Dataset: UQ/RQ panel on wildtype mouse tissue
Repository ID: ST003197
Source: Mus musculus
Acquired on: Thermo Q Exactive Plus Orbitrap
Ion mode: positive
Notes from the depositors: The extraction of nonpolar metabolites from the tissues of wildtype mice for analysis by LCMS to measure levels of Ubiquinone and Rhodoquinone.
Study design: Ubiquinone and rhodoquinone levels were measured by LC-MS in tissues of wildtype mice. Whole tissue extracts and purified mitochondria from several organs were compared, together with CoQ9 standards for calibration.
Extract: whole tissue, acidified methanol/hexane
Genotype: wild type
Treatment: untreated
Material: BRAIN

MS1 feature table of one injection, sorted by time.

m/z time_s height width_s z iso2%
798.541 14 7.1e4 6 - -
821.583 14 2.7e4 2 - -
874.492 15 3.9e4 17 - -
877.519 15 3.5e4 2 - -
842.579 15 2.4e4 1 - -
760.809 15 4.3e4 1 1 -
902.592 15 3.4e4 1 - -
848.490 15 2.4e4 2 - -
793.863 15 2.8e4 1 - -
852.501 15 4.8e4 13 - -
709.502 16 9.6e4 1 1 -
929.772 16 5.1e4 1 - -
608.389 16 3.6e4 1 - -
928.592 16 3.5e4 2 - -
643.528 16 5.6e4 2 - -
642.516 16 3.5e4 1 - -
890.610 16 3.0e4 1 - -
630.542 16 2.6e4 3 - -
764.518 16 9.3e4 5 - -
903.587 16 3.5e4 2 - -
908.528 16 2.9e4 2 - -
801.686 16 2.9e4 3 - -
868.471 16 4.4e4 17 - -
877.535 16 3.8e4 2 - -
803.559 16 3.6e4 4 - -
866.475 16 2.5e4 7 - -
859.525 16 8.7e4 12 - -
741.530 16 3.5e4 11 - -
882.476 16 3.5e4 2 - -
830.498 16 8.4e4 1 - -
765.529 16 4.5e4 3 - -
760.298 16 3.8e4 1 - -
692.520 16 2.7e4 1 - -
869.484 16 2.5e4 11 - -
820.578 17 5.9e4 4 - -
861.517 17 4.3e4 1 - -
911.555 17 3.7e4 9 - -
883.509 17 2.4e4 4 - -
881.496 17 2.7e4 2 - -
830.521 18 7.4e4 9 - -
